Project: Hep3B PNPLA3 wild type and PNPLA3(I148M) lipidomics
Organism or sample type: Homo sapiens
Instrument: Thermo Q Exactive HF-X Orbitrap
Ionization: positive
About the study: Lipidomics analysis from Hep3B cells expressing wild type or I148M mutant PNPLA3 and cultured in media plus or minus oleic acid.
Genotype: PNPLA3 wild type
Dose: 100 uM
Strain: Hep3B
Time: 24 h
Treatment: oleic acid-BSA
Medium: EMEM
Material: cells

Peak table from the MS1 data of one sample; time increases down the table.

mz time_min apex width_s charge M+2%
723.602 14.93 3.9e6 24 1 -
630.618 14.93 2.2e6 5 1 -
1005.855 14.93 1.1e6 30 - -
654.580 14.93 8.3e5 6 1 -
632.598 14.93 7.9e5 8 1 -
648.628 14.93 5.7e5 6 1 -
1151.814 14.95 5.9e6 7 1 24
776.616 14.95 2.8e6 22 1 13
831.694 14.95 2.1e6 13 1 -
1116.777 14.95 1.6e6 5 1 34
708.609 14.95 1.0e6 19 - -
709.517 14.96 3.1e6 6 1 18
614.586 14.96 7.0e5 10 1 -
671.561 14.98 2.3e6 6 1 11
1027.913 14.98 1.0e6 22 - -
868.606 14.98 6.2e5 13 1 -
761.651 14.99 5.8e6 15 1 -
729.661 14.99 2.0e6 22 - -
707.605 14.99 1.8e6 21 - -
600.468 14.99 1.2e6 301 - -
796.665 14.99 9.9e5 8 1 -
725.687 14.99 7.1e5 24 - -
725.607 14.99 5.6e5 24 - -
415.320 15.01 1.6e6 8 1 -
1416.127 15.01 1.0e6 5 1 49
1390.112 15.01 7.7e5 5 1 -
741.614 15.02 2.6e6 5 1 -
735.533 15.04 6.8e6 6 1 18
697.576 15.04 4.5e6 6 1 -
821.651 15.04 2.6e6 10 - -
794.567 15.04 1.6e6 8 1 -
828.692 15.04 1.3e6 7 - -
763.659 15.04 6.5e5 15 - -
679.569 15.04 5.8e5 11 1 -
822.637 15.05 2.1e6 15 1 -
1314.081 15.05 1.7e6 4 1 41
631.566 15.05 1.5e6 9 1 28
1484.920 15.05 1.2e6 6 1 37
1337.868 15.08 1.1e6 5 1 47
829.686 15.08 8.2e5 12 - -
1354.893 15.08 7.6e5 7 1 43
804.590 15.10 6.4e6 6 1 14
1160.002 15.10 1.2e6 5 1 -
764.640 15.10 6.6e5 9 - -
285.242 15.10 6.2e5 6 - -
606.582 15.10 6.0e5 5 - -
1186.018 15.11 8.0e6 5 1 38
591.496 15.11 5.9e6 7 1 8
607.470 15.11 1.6e6 7 1 -
1150.784 15.11 1.0e6 6 1 54
551.503 15.13 6.0e6 6 1 10
1181.062 15.13 4.9e6 6 1 38
1281.840 15.13 3.5e6 5 1 33
1228.009 15.13 1.4e6 7 1 36
848.614 15.13 8.8e5 6 1 -
826.623 15.13 6.7e5 7 - -
668.582 15.13 6.0e5 6 - -
1130.754 15.14 1.5e6 6 1 29
1090.762 15.14 1.0e6 6 1 -
685.499 15.14 8.8e5 7 - -
1125.798 15.16 2.9e6 7 1 27
679.482 15.16 1.8e6 6 - -
604.600 15.16 1.0e6 9 - -
903.820 15.16 8.5e5 5 - -
605.605 15.16 7.8e5 3 - -
595.529 15.17 6.0e6 6 1 9
688.587 15.17 3.4e6 5 1 -
367.321 15.17 1.4e6 9 1 -
337.469 15.17 8.0e5 10 - -
676.587 15.17 7.6e5 8 - -
341.124 15.17 7.5e5 10 - -
876.801 15.17 7.2e5 5 - -
986.885 15.17 6.7e5 67 - -
663.504 15.17 6.2e5 9 - -
1254.022 15.19 1.2e6 7 1 46
680.481 15.20 2.0e6 15 1 -
214.459 15.20 1.4e6 10 - -
723.511 15.20 1.0e6 16 1 -
701.583 15.20 6.0e5 9 - -
663.453 15.22 3.9e6 20 1 12
265.252 15.22 3.6e6 8 - -
689.521 15.22 9.0e5 12 - -
638.871 15.22 8.2e5 5 - -
705.497 15.23 2.7e6 7 1 -
247.242 15.23 1.2e6 7 - -
266.256 15.23 1.2e6 4 - -
644.494 15.23 1.1e6 184 - -
1326.035 15.23 7.3e5 5 - -
1280.039 15.25 2.0e6 7 1 38
694.598 15.25 8.2e5 10 - -
644.329 15.25 7.2e5 8 - -
773.485 15.25 6.3e5 8 - -
1301.018 15.25 5.8e5 8 1 -
1283.111 15.26 2.5e6 5 1 47
699.603 15.26 1.9e6 47 - -
643.315 15.26 1.6e6 9 - -
633.879 15.26 1.5e6 9 - -
711.514 15.26 1.3e6 8 1 -
634.872 15.26 6.5e5 8 - -
798.600 15.28 5.2e6 6 1 18
972.734 15.28 4.0e6 6 1 25
361.273 15.28 2.7e6 6 1 -
287.237 15.28 1.3e6 5 - -
770.650 15.28 7.6e5 8 1 -
753.612 15.28 6.6e5 51 - -
269.226 15.28 5.6e5 5 - -
1288.065 15.29 3.9e6 5 1 39
836.616 15.29 1.9e6 8 1 -
714.603 15.29 1.4e6 5 1 -
668.617 15.29 1.2e6 57 - -
627.532 15.29 1.0e6 6 - -
646.612 15.29 5.6e5 5 - -
683.501 15.31 5.7e6 5 1 15
824.615 15.31 4.1e6 7 1 17
730.574 15.31 3.2e6 8 1 -
274.274 15.31 3.0e6 58 - -
552.571 15.31 2.9e6 5 1 -
828.647 15.31 2.8e6 18 1 13
825.687 15.31 2.2e6 15 - -
846.637 15.31 1.6e6 19 1 -
866.663 15.31 1.4e6 28 1 -
311.258 15.31 1.3e6 5 - -
806.606 15.31 9.7e5 9 1 -
369.351 15.31 9.3e5 46 - -
890.663 15.31 7.8e5 15 1 -
988.729 15.31 6.7e5 7 1 -
826.680 15.32 3.7e6 7 1 11
902.817 15.32 3.3e6 4 1 -
876.801 15.32 2.7e6 4 - -
776.616 15.32 2.2e6 21 - -
808.666 15.32 1.2e6 7 1 -
831.694 15.32 7.9e5 15 1 -
632.598 15.32 5.8e5 5 1 -
688.587 15.35 2.7e6 7 1 -
709.517 15.35 8.6e5 6 1 -
693.543 15.37 2.2e6 6 1 13
777.619 15.37 1.1e6 18 1 -
822.600 15.37 7.2e5 8 1 -
740.619 15.37 5.6e5 6 1 -
745.656 15.38 5.1e6 22 1 -
729.660 15.38 2.3e6 22 - -
707.606 15.38 1.8e6 23 - -
1028.918 15.38 1.1e6 21 - -
271.151 15.38 1.0e6 21 - -
759.673 15.38 7.1e5 21 - -
749.606 15.41 1.2e6 6 1 -
744.649 15.41 1.1e6 7 - -
802.632 15.43 7.2e6 27 1 -
669.543 15.43 4.5e6 9 1 13
795.637 15.43 7.4e5 17 1 -
365.305 15.43 6.2e5 8 - -
664.587 15.45 4.0e6 9 - -
685.517 15.45 1.6e6 9 1 14
1151.814 15.46 6.2e5 7 1 62
780.590 15.48 6.8e6 8 1 10
1134.787 15.48 3.1e6 6 1 51
946.719 15.48 2.3e6 7 1 20
629.550 15.48 6.5e5 9 1 -
642.579 15.49 7.6e6 6 1 11
664.635 15.49 2.5e6 6 - -
810.599 15.49 2.3e6 17 1 -
1265.846 15.49 2.1e6 6 1 28
804.638 15.49 9.5e5 25 - -
658.554 15.49 7.7e5 6 1 -
1325.867 15.49 7.6e5 8 1 35
1342.894 15.49 5.7e5 6 1 -
620.597 15.51 8.1e6 6 1 11
602.587 15.51 7.8e6 6 1 10
634.613 15.52 1.3e6 6 1 -
656.595 15.52 6.5e5 6 - -
600.569 15.54 8.8e5 6 1 -
892.652 15.54 8.6e5 6 1 -
578.587 15.55 5.0e6 6 1 9
806.606 15.55 9.6e5 7 1 -
747.666 15.55 5.7e5 21 - -
772.621 15.57 2.0e6 23 - -
638.618 15.57 1.6e6 6 1 -
594.582 15.58 8.0e6 6 1 10
616.564 15.58 6.8e6 6 1 10
643.527 15.58 4.7e6 8 1 -
638.572 15.58 3.6e6 8 - -
933.270 15.58 2.0e6 6 1 81
659.500 15.58 1.5e6 8 1 -
631.527 15.58 1.4e6 6 - -
1027.912 15.58 1.2e6 21 - -
647.459 15.58 1.2e6 12 1 -
632.535 15.58 1.1e6 6 1 -
352.246 15.58 7.3e5 23 1 -
626.571 15.58 7.2e5 7 1 -
1237.101 15.58 6.6e5 6 1 -
313.274 15.60 7.5e5 7 - -
707.491 15.60 6.2e5 22 1 -
876.801 15.62 6.8e5 4 - -
903.820 15.62 6.5e5 4 - -
664.587 15.65 4.1e6 6 - -
874.631 15.65 2.6e6 6 1 19
1315.139 15.65 8.5e5 4 - -
1289.133 15.65 8.3e5 5 1 -
1148.804 15.65 6.5e5 5 - -
365.305 15.65 5.6e5 5 - -
669.629 15.66 4.7e6 12 1 -
822.635 15.66 2.3e6 15 1 -
771.637 15.66 1.9e6 7 - -
972.734 15.66 1.7e6 6 1 -
713.664 15.66 1.3e6 9 1 -
1317.146 15.66 6.2e5 4 - -
848.652 15.67 6.8e6 14 1 -
1314.201 15.67 4.7e6 4 1 -
684.569 15.67 4.0e6 6 1 12
686.656 15.67 3.9e6 11 1 14
610.591 15.67 1.7e6 6 1 -
821.650 15.67 1.5e6 15 - -
1292.220 15.67 1.3e6 3 1 49
652.623 15.67 9.0e5 9 1 -
798.637 15.67 7.7e5 29 - -
262.253 15.67 7.6e5 4 - -
729.689 15.67 7.3e5 8 - -
214.457 15.69 1.0e6 7 - -
1262.171 15.69 5.7e5 7 1 -
832.661 15.71 6.0e6 7 1 15
792.670 15.71 6.0e6 7 1 18
1481.273 15.71 2.4e6 5 1 54
649.660 15.71 2.3e6 10 1 -
584.473 15.71 1.3e6 162 - -
203.417 15.71 1.2e6 16 - -
612.606 15.71 8.9e5 6 - -
783.571 15.71 6.5e5 66 - -
594.581 15.72 5.9e6 6 1 -
813.800 15.72 2.0e6 9 - -
836.169 15.72 1.6e6 10 - -
795.673 15.72 1.4e6 13 - -
1645.341 15.72 8.4e5 5 1 97
671.636 15.72 6.9e5 13 - -
203.668 15.72 6.6e5 14 - -
578.580 15.72 6.5e5 5 - -
798.596 15.72 5.7e5 15 - -
748.621 15.73 4.9e6 18 1 13
1626.361 15.73 3.1e6 8 1 62
774.637 15.73 2.4e6 21 1 -
916.676 15.73 1.3e6 13 1 -
897.634 15.73 1.2e6 13 1 -
825.173 15.73 9.9e5 10 - -
446.832 15.73 9.3e5 11 2 -
815.621 15.73 8.3e5 8 - -
813.279 15.73 6.7e5 7 - -
820.511 15.75 3.4e6 9 - -
806.940 15.75 3.4e6 9 - -
852.641 15.75 3.0e6 21 - -
807.933 15.75 1.9e6 9 - -
821.528 15.75 1.8e6 9 - -
1242.006 15.75 1.6e6 5 2 -
819.693 15.75 1.4e6 13 1 -
426.319 15.75 1.2e6 10 2 -
857.720 15.75 1.2e6 13 1 -
814.108 15.75 9.9e5 9 1 -
203.423 15.75 9.4e5 13 - -
813.241 15.75 7.8e5 11 - -
808.922 15.75 5.9e5 11 - -
1648.344 15.76 2.0e6 6 1 52
833.159 15.76 1.6e6 8 - -
1231.012 15.76 1.0e6 5 2 -
796.677 15.76 7.3e5 13 - -
1239.495 15.76 6.3e5 9 2 -
813.754 15.78 6.9e6 9 1 -
814.802 15.78 1.0e6 8 - -
971.640 15.78 8.5e5 17 1 -
903.653 15.80 2.2e6 13 1 -
838.674 15.80 1.9e6 11 - -
813.542 15.80 9.3e5 9 1 -
853.642 15.81 1.1e6 20 - -
796.584 15.82 1.4e6 7 1 -
939.846 15.82 1.3e6 8 1 -
659.596 15.82 1.1e6 9 - -
1587.278 15.82 9.3e5 7 1 82
1613.290 15.82 7.3e5 9 1 61
822.596 15.84 1.6e6 6 1 -
633.580 15.84 1.5e6 6 1 -
813.567 15.84 1.2e6 9 1 -
1444.204 15.84 8.5e5 10 1 53
628.603 15.85 3.5e6 6 - -
668.592 15.85 2.2e6 6 1 -
1455.255 15.85 1.3e6 4 1 40
782.567 15.85 1.3e6 45 - -
1122.787 15.87 5.0e6 6 1 29
848.613 15.87 2.1e6 6 1 -
1262.170 15.87 1.2e6 4 1 -
748.584 15.87 1.2e6 8 1 -
1277.132 15.87 9.9e5 5 1 -
1470.219 15.87 9.5e5 4 1 62
673.518 15.87 8.7e5 5 - -
1139.813 15.87 8.6e5 7 1 -
1144.770 15.87 7.4e5 7 1 -
664.587 15.88 4.8e6 5 - -
652.587 15.88 3.4e6 5 1 -
664.635 15.88 3.1e6 5 - -
658.550 15.88 2.5e6 5 1 -
657.543 15.88 1.9e6 7 - -
584.576 15.88 7.9e5 5 1 -
647.561 15.88 7.6e5 5 1 -
617.550 15.88 6.2e5 5 - -
1482.219 15.88 6.2e5 5 1 -
1290.136 15.88 6.0e5 4 - -
262.253 15.88 5.9e5 4 - -
1355.877 15.88 5.6e5 5 - -
806.648 15.90 4.8e6 6 1 16
766.655 15.90 4.6e6 6 1 15
690.603 15.90 3.2e6 6 1 17
669.543 15.90 3.0e6 6 1 -
482.405 15.90 1.6e6 323 - -
685.516 15.90 1.3e6 6 1 -
872.642 15.90 1.1e6 17 1 -
1251.117 15.90 7.7e5 5 1 -
711.532 15.90 6.6e5 7 - -
341.305 15.90 5.6e5 8 - -
825.657 15.91 2.2e6 17 1 -
631.527 15.91 2.0e6 7 1 -
695.558 15.91 1.6e6 6 1 -
339.289 15.91 1.1e6 8 - -
673.577 15.91 5.9e5 6 - -
647.501 15.91 5.6e5 10 - -
626.572 15.93 1.9e6 7 1 -
1178.814 15.93 7.7e5 5 1 -
591.534 15.93 6.0e5 6 - -
838.630 15.94 2.7e6 23 1 -
721.574 15.94 2.6e6 6 1 -
737.547 15.94 1.6e6 5 1 -
716.618 15.96 6.9e6 6 1 12
864.645 15.96 2.4e6 18 1 -
819.654 15.96 1.2e6 20 1 -
845.672 15.96 1.0e6 19 1 -
659.513 15.96 6.6e5 41 - -
791.680 15.97 7.7e5 16 - -
794.172 15.99 6.9e5 13 - -
839.700 16.00 5.5e6 17 1 17
818.653 16.00 4.7e6 27 - -
824.652 16.00 4.2e6 19 - -
246.101 16.00 1.2e6 358 - -
876.646 16.00 7.3e5 6 - -
877.642 16.02 7.5e5 15 - -
851.674 16.03 1.8e6 19 - -
861.683 16.03 5.9e5 18 - -
666.638 16.06 1.2e6 4 1 -
869.682 16.06 9.8e5 36 - -
850.669 16.08 3.0e6 22 - -
628.499 16.08 1.2e6 129 - -
1006.860 16.09 8.2e5 68 - -
781.245 16.09 7.3e5 14 - -
739.573 16.09 6.8e5 31 - -
791.635 16.11 3.0e6 20 1 -
615.580 16.11 9.4e5 11 - -
852.677 16.11 6.2e5 12 - -
1361.864 16.12 1.4e6 6 1 38
960.735 16.12 6.9e5 7 1 -
1339.882 16.14 3.4e6 7 1 34
678.650 16.14 3.4e6 5 1 9
1356.909 16.14 2.4e6 6 1 36
672.569 16.14 1.4e6 5 1 -
790.631 16.15 6.6e6 20 - -
593.598 16.15 4.7e6 11 1 13
892.679 16.15 2.8e6 15 1 20
868.678 16.15 1.9e6 33 - -
1290.202 16.15 6.2e5 4 1 -
832.664 16.17 1.6e6 6 1 17
1005.856 16.17 1.2e6 39 - -
846.595 16.17 7.1e5 4 - -
664.621 16.17 5.7e5 6 - -
1152.798 16.18 2.5e6 5 1 23
810.684 16.18 1.8e6 4 1 -
716.620 16.18 7.2e5 7 - -
598.592 16.18 5.8e5 8 1 -
794.641 16.20 6.4e5 28 - -
1162.818 16.21 2.4e6 6 1 27
690.603 16.21 1.1e6 5 1 17
695.558 16.21 1.0e6 5 1 -
742.634 16.23 1.2e6 9 1 22
747.594 16.23 6.4e5 5 - -
669.543 16.25 1.6e6 5 1 -
664.588 16.25 1.0e6 5 - -
688.520 16.25 8.4e5 112 - -
707.491 16.25 6.9e5 30 - -
685.517 16.25 6.0e5 4 1 -
271.151 16.27 1.0e6 26 - -
725.687 16.30 1.0e6 29 - -
792.671 16.31 3.6e6 12 1 26
766.655 16.31 2.7e6 10 1 16
797.626 16.31 2.7e6 11 1 15
837.679 16.31 2.6e6 13 1 -
1027.912 16.31 1.2e6 27 - -
819.687 16.31 1.1e6 11 1 21
730.659 16.31 9.3e5 41 - -
642.619 16.31 6.8e5 6 1 -
986.885 16.31 6.6e5 57 - -
493.388 16.31 6.4e5 13 1 -
590.587 16.33 3.0e6 10 1 -
630.579 16.33 2.9e6 8 1 12
608.597 16.33 2.6e6 11 1 -
771.610 16.33 1.5e6 11 1 18
660.629 16.33 8.6e5 6 1 -
682.611 16.33 8.2e5 5 - -
813.596 16.33 7.2e5 11 - -
